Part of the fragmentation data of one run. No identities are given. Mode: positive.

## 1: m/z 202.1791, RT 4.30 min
strong (>30%): 202.1776 174.1826
medium (5-30%): 184.1652 159.1144 178.9752 105.0304
weak (<5%): 151.1160 156.1780 117.0694 151.1901

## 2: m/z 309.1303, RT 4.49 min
strong (>30%): 309.1279
medium (5-30%): 253.1763 229.1664 141.0879 298.9764 91.0518 85.0640 121.1050 303.1449 125.0973 222.8925 96.0854 143.1046 279.1072 269.2791 307.1831 150.0822 291.1711

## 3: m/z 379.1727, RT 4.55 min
strong (>30%): 379.1763 121.0993 301.1621
medium (5-30%): 237.1437 319.1493 177.1278 93.0708 241.1500 122.1087 320.1521 230.9447 302.1678 321.1536 319.1145 85.0690 259.1422
weak (<5%): 135.1145 351.0109

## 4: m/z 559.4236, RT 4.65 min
strong (>30%): 541.3914 175.1314 117.0878
medium (5-30%): 291.2145 131.0696 542.4052 337.0867 172.0913 234.1739 157.1232 233.1750 333.8076 556.2986 341.1871 141.1233 306.1822 469.1983 231.8488

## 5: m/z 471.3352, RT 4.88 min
strong (>30%): 171.1366
medium (5-30%): 453.3054 172.1406
weak (<5%): 454.3094 471.3340 133.0841 89.0577

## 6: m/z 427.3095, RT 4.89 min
strong (>30%): 171.1367
medium (5-30%): 172.1402 409.2805
weak (<5%): 410.2824 89.0578

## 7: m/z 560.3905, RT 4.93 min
strong (>30%): 171.1370 558.3849
medium (5-30%): 541.3579 172.1404 133.0846
weak (<5%): 89.0584 542.3627 177.1117 560.3881

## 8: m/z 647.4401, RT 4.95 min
strong (>30%): 171.1370
medium (5-30%): 647.4397 172.1395 629.4115 133.0853 89.0582
weak (<5%): 630.4144 177.1106

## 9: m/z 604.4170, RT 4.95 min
strong (>30%): 171.1368 602.4112
medium (5-30%): 585.3842 172.1402 133.0851 89.0581 586.3870
weak (<5%): 604.4207 177.1113

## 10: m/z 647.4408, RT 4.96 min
strong (>30%): 171.1368 647.4407
medium (5-30%): 629.4117 172.1407 133.0851 89.0583 630.4150
weak (<5%): 177.1102

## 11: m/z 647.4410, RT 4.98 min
strong (>30%): 171.1369
medium (5-30%): 647.4416 629.4108 172.1402 89.0582 133.0848
weak (<5%): 630.4153 177.1086

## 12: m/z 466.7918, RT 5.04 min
strong (>30%): 171.1367 407.2008
medium (5-30%): 89.0581 133.0869 347.1829 127.1103 177.1141 373.1347 131.0721 240.1112 183.0843 221.1399 287.1308
weak (<5%): 189.1689 150.0997 174.9855 254.1398 414.1614

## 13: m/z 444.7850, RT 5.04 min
strong (>30%): 171.1362
medium (5-30%): 89.0585 133.0880 166.0894 172.1374 147.1029
weak (<5%): 207.1324 303.2064 307.1667 102.0679 341.1547 91.0535 83.0490 314.1749 273.1696 404.1711 128.1244 258.9774

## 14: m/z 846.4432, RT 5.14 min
strong (>30%): 415.2115 119.0848 432.2357 135.0786 416.2115
medium (5-30%): 281.1343 437.1922 433.2368 843.3575 147.0623 89.0582 120.0868 437.1386
weak (<5%): 133.0629 239.1544 435.2515 242.7447 185.0100

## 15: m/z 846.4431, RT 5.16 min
strong (>30%): 119.0846 415.2133 432.2380 416.2145 437.1911
medium (5-30%): 135.0786 129.0533 433.2390 281.1348 120.0893 133.0666 435.2727 438.2041
weak (<5%): 288.0062 558.2828 89.0580 400.3162 686.7792

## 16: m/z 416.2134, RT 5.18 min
strong (>30%): 119.0846
medium (5-30%): 120.0866 135.0801
weak (<5%): 414.1999 414.2425 161.1317 221.1533 163.1012 295.1162 409.1440 85.0982 134.9720 147.0596 128.0598 355.1208 278.0061 117.0696 249.1531

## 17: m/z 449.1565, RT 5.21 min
strong (>30%): 444.1491 149.1307 329.1964 421.1369 426.1307
medium (5-30%): 446.1529 403.1281 423.1716 427.1360 447.2867 176.9980 283.1123 416.6639 367.1129 383.0985 446.9680 79.0506 424.1540

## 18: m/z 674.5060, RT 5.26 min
strong (>30%): 674.5120 657.4828 658.4756 117.0884 330.2095
medium (5-30%): 357.1538 672.3458 175.1308 233.1733 291.2152 339.8231 181.0982 387.1203 495.2652 633.2907 484.1999 156.9213 212.1310

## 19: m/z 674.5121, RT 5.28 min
strong (>30%): 357.1452 359.1461 611.0812 339.2559 494.3164 157.1177 171.1403 177.1064 199.1477 516.2279 377.1655 565.2867 657.4733
medium (5-30%): 197.1334 297.1767 612.3535 330.2046 672.4569

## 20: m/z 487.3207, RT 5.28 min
strong (>30%): 487.3236
medium (5-30%): 131.0866 293.2162 426.1375 159.1154 485.2828 444.1478 421.1359 413.2490 151.0780 121.1008 172.9570 401.1529 424.1673 442.2048 449.1560 175.1469 419.1266

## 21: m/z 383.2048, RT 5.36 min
strong (>30%): 383.2072
medium (5-30%): 267.1208 323.1795 276.2566 129.0536 246.1357 83.0082 207.0989 115.0712 185.1145 235.1315 245.1426 85.0613 125.0976 279.2197 282.0785
weak (<5%): 186.1258

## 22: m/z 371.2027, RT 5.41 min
strong (>30%): 371.2028
weak (<5%): 143.0838 325.2583 115.9675 326.1761 185.0983 260.9400 233.1866 236.1251 93.0670 147.0812 215.1832 239.1571 108.0525 286.0217 161.1295 105.0681 221.1502

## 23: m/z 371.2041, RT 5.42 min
strong (>30%): 371.2012
weak (<5%): 175.1482 81.0685 305.1103 301.2529 123.1162 346.2179 309.1599 328.1957 254.1600 355.9555 167.9839 338.2466 259.9181 101.0555 352.2391 191.1772 251.2370

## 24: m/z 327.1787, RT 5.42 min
strong (>30%): 327.1779
medium (5-30%): 81.0647 207.1734 325.1563 98.9843 223.1315 86.0045 191.0742 200.1421 131.0859 135.0790 165.1567 213.0534 149.1287 309.1791 325.2060 109.0989 132.0892

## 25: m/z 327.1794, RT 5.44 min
strong (>30%): 327.1751
medium (5-30%): 91.0530 207.1741 171.0048 131.0826 325.1644 79.0548 225.1585
weak (<5%): 164.1023 103.0496 181.1101 207.1361 267.2065 159.0099 325.2136 292.1753

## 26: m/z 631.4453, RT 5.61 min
strong (>30%): 199.1685
medium (5-30%): 631.4442 200.1719 613.4158
weak (<5%): 133.0837 614.4243 89.0604 177.1126 463.2489

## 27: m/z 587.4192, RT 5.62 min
strong (>30%): 199.1684
medium (5-30%): 569.3901 587.4154 200.1709
weak (<5%): 89.0588 177.1089 133.0840 570.3928

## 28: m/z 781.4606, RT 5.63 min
strong (>30%): 781.4502
medium (5-30%): 777.5039 779.5161 135.1143 778.4422 199.1679 576.9927 723.4551 756.3886
weak (<5%): 177.1059 351.1887 425.2324 611.3271 409.1499 610.2881 147.0896 235.1145 142.0716

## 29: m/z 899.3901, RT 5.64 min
strong (>30%): 899.3944 897.4246
medium (5-30%): 277.1955 133.0852 719.3657 896.3995 897.4820 170.0991 337.2136 779.3289 486.2178 839.3765 316.2161 386.1819 358.7451 719.3246 161.1315 398.2363

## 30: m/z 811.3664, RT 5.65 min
strong (>30%): 811.3712
medium (5-30%): 691.3293 631.3069 809.5045 370.2398 571.2854 807.4907 432.2506 745.3386 752.0842 807.5436 809.4447 640.6328 224.0394 226.1659 549.3630 271.1212 400.1334

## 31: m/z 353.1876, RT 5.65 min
strong (>30%): 353.1924 95.0869
medium (5-30%): 351.2090 96.0864 235.2064 291.1958 194.2134 127.0744 191.1742 233.1560 125.0825 251.1674 159.0809 159.1158 221.0194 293.1583 93.0681 121.0923

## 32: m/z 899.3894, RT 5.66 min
strong (>30%): 899.3962 897.3988
medium (5-30%): 839.3611 337.2168 837.3987 781.3541 143.0843 842.3744 185.1400 820.6138 338.2179 599.2646 723.8620 895.4499 543.8931 896.4123 840.3740 539.2753

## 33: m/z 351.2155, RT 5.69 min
strong (>30%): 351.2128
medium (5-30%): 293.1702 195.1246 171.1360 144.0897 207.1676 292.1891 174.1134 291.1833 89.0429 151.0163 123.1148 145.1082 349.2334 195.0941 186.1334 151.1461 349.1829

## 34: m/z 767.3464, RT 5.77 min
strong (>30%): 767.3549
medium (5-30%): 467.2332 707.3235 587.2886 765.3632 647.3170 308.2111 666.7975 351.2211 702.4761 765.4167 337.2327 709.3477 648.3140 395.9022 444.1553 335.2631 527.2534

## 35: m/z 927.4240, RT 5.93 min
strong (>30%): 927.4313 925.4401
medium (5-30%): 826.5795 688.3367 867.3961 923.5525 865.4349 866.4180 129.0697 509.2492 925.0853 808.3785 924.5554 347.2693 807.3574 923.4871 748.3691 803.3795

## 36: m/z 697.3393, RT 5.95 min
strong (>30%): 697.3447 695.3647
medium (5-30%): 517.2803 577.3010 515.2990 575.3234 637.3079 635.3432 101.0590 636.3470 187.1456 121.1029 213.1618 117.0673 133.0835 385.1834 576.3120 457.2802

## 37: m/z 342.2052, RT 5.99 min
strong (>30%): 342.2032 135.0449
medium (5-30%): 229.1201 171.0083 112.0748 280.2419 133.0853 171.1219 91.0551 184.0851 128.0672 104.0620 117.0711 187.0270 215.0945 237.1398 86.0935 177.1264

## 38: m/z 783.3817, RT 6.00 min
strong (>30%): 783.3823 781.3968
medium (5-30%): 721.3687 723.3685 483.2715 779.3856 543.2920 185.1305 133.0868 199.1729 661.3569 724.3494 541.3054 171.1384 229.1445 604.3091 516.2670 199.1486

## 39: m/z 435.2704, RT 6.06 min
strong (>30%): 347.1842 435.2717 348.1876
medium (5-30%): 417.2545 195.0603 182.0533 418.2662 266.1493 349.1828 257.1941 292.2604 319.1906 335.1723 333.2339 394.3015 377.2258 98.9861
weak (<5%): 236.2108

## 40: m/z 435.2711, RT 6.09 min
strong (>30%): 435.2705 347.1841 266.1512 417.2590 199.1672 182.0522 195.0636 418.2747
medium (5-30%): 295.1560 139.0289 140.0419 317.2086 433.2569 133.0836 358.2745 234.2186 348.1737 242.9798

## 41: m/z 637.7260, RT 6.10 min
strong (>30%): 133.0846 637.7246 89.0580 636.0762 177.1114 221.1386
medium (5-30%): 85.0995 199.1233 635.4267 630.7379 232.1279 144.0751 632.3788 210.1126 247.2049 291.2325 188.1028 102.0670

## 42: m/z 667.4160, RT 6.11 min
strong (>30%): 89.0584 667.4099 665.7651 133.0841 660.0928 665.4101 188.1017 232.1291 407.2015
medium (5-30%): 221.1369 177.1110 166.0898 664.4305 291.2261 659.7380 121.0633 227.2020 661.7454

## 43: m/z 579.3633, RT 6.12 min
strong (>30%): 133.0847 89.0579 177.1114 579.3596 291.2299 166.0906 227.2003 85.0991
medium (5-30%): 121.0629 210.1153 199.1239 232.1259 247.2037 188.1012 144.0759 221.1369 127.1463 311.2069

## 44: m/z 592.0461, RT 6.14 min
strong (>30%): 89.0583 133.0844 177.1115
medium (5-30%): 85.0997 291.2306 87.0422 229.1918 144.0765 221.1345 124.0807 166.0883 102.0671 588.3558 188.1016 247.2045 127.1454 165.0898 586.6990

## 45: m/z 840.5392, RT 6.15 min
strong (>30%): 840.5391
medium (5-30%): 837.5046 838.0010
weak (<5%): 227.1984 836.5820 228.2044 838.5093 639.3567 133.0846 837.5916 839.0048 89.0577 640.3577

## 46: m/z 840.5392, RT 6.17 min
strong (>30%): 840.5392
weak (<5%): 227.1992 837.4995 836.5894 228.2039 639.3559 838.0053 838.5140 837.5782

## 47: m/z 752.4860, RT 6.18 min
strong (>30%): 752.4864
weak (<5%): 749.4542 749.9558 551.3053 227.2005 228.2021 750.4587 133.0841 748.5264

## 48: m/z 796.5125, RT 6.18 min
strong (>30%): 796.5132
weak (<5%): 793.9799 227.2001 595.3339 793.4764 228.2021 792.5579 794.4820 133.0845 793.5646

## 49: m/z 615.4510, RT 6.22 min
strong (>30%): 227.1998
medium (5-30%): 615.4510 597.4215 228.2032 598.4246 133.0846
weak (<5%): 89.0583 177.1106

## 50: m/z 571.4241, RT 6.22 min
strong (>30%): 227.1998
medium (5-30%): 553.3948 228.2026 571.4250
weak (<5%): 554.3984 133.0848 89.0583 177.1116

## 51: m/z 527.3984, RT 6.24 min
strong (>30%): 227.1997
medium (5-30%): 509.3683 228.2029 527.4000 510.3724
weak (<5%): 133.0848 89.0585

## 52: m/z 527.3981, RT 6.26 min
strong (>30%): 227.1997
medium (5-30%): 509.3681 228.2026 527.3979 510.3723
weak (<5%): 133.0852 177.1106 89.0583

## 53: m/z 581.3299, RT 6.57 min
strong (>30%): 581.3331
medium (5-30%): 521.3032 579.3493 461.2896 241.2165 133.0819 401.2700 462.2852 189.1627 578.3461
weak (<5%): 402.2700 145.0963 177.1671 341.2853 377.2599 522.3033 567.4055 259.2390

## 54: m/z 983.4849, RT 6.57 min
strong (>30%): 983.4886
medium (5-30%): 981.5064 743.3972 683.3789 924.4686 923.4554 863.4445 981.6471 563.3331 803.4256
weak (<5%): 979.4893 131.0793 923.5472 623.3519 921.4725 145.1007 979.5499 621.3764

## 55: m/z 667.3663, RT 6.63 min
strong (>30%): 667.3683 227.1993
medium (5-30%): 665.3915 547.3236 607.3443 325.2743 608.3515 427.2871
weak (<5%): 228.1963 651.4655 664.3853 487.3141 605.3658 109.0971 664.4725 286.2507 229.2061 367.2598

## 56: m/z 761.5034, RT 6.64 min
strong (>30%): 761.5030
medium (5-30%): 705.3738
weak (<5%): 227.1985 133.0824 759.4839 759.5887 586.3382 759.5527 758.5635 463.2469 287.1464 325.2774 683.4270 184.0701 229.1964 313.0423 192.9871 526.3268

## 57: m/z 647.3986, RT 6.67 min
strong (>30%): 647.3992
medium (5-30%): 645.4119 644.3989 227.2023
weak (<5%): 643.4056 645.3693 285.2640 189.1606 345.2712 285.2304 93.0687 466.3216 228.2044 644.4559 325.2732 525.3423 175.1503 465.3295

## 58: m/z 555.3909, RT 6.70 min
strong (>30%): 227.1997
medium (5-30%): 228.2032 555.3948 255.2305 553.3084
weak (<5%): 133.0846 257.2253

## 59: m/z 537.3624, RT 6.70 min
strong (>30%): 227.1988
medium (5-30%): 228.2050 325.2788 255.2307 535.3203 533.8342 133.0854 534.8304
weak (<5%): 534.3312 535.3552 229.2118 199.1302 327.2160 89.0592 308.2582 408.2121 417.3146 509.3676

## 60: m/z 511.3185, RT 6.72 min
strong (>30%): 227.2002 511.3179 255.2302
medium (5-30%): 228.2056 89.0590
weak (<5%): 256.2329 177.1134 133.0847 211.2037 465.3388 227.1577 205.1042 337.2308 254.1390

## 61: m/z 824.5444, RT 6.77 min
strong (>30%): 824.5439
weak (<5%): 595.3307 255.2316 820.5934 256.2354

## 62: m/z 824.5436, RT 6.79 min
strong (>30%): 824.5447
weak (<5%): 255.2309 820.5904 256.2327 595.3346 257.2385

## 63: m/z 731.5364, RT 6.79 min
strong (>30%): 255.2309
medium (5-30%): 731.5377 256.2348 713.5081 133.0849 89.0581
weak (<5%): 177.1103 507.2767

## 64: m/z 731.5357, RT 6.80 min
strong (>30%): 255.2310 731.5359
medium (5-30%): 256.2348 713.5049 133.0847
weak (<5%): 89.0583 714.5084 177.1109 507.2784

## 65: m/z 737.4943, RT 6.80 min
strong (>30%): 735.4879
medium (5-30%): 737.4944

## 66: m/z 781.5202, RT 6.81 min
strong (>30%): 779.5142
medium (5-30%): 781.5215

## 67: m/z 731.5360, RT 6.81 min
strong (>30%): 255.2311 731.5361
medium (5-30%): 256.2342 713.5067 133.0845 89.0585
weak (<5%): 714.5078 177.1116

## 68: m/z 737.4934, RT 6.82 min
strong (>30%): 735.4882
medium (5-30%): 737.4954

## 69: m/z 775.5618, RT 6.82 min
strong (>30%): 255.2309
medium (5-30%): 775.5608 256.2341 133.0843 757.5327 89.0579
weak (<5%): 177.1090 758.5411 551.3062 257.2368

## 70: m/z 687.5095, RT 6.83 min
strong (>30%): 255.2311 687.5095
medium (5-30%): 256.2348 669.4800 133.0846
weak (<5%): 670.4835 89.0585 177.1097 463.2521

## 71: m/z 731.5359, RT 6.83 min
strong (>30%): 255.2313
medium (5-30%): 731.5363 256.2345 133.0850 713.5092
weak (<5%): 89.0583 714.5082 177.1114 257.2390

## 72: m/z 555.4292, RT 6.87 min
strong (>30%): 255.2312
medium (5-30%): 256.2347 537.3998 555.4302 538.4045
weak (<5%): 133.0848 89.0577

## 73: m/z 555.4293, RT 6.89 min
strong (>30%): 255.2310
medium (5-30%): 537.4000 256.2343 555.4300 538.4028
weak (<5%): 133.0848 89.0586

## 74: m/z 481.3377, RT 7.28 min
strong (>30%): 283.2614 479.3339
medium (5-30%): 133.0828 284.2675 89.0586 155.0998 177.1134 371.2355 91.0731
weak (<5%): 479.1985 283.2062 139.0760 175.1264 228.1949 243.1478 283.1765 384.3667 243.2822

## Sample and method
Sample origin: Homo sapiens
Instrument: maXis impact HD
Extract: 90% ethanol-water
Material: stool (fecal swab)
Method: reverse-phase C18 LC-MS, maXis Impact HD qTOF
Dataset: American Gut Phase 1 - Metabolomics
Accession: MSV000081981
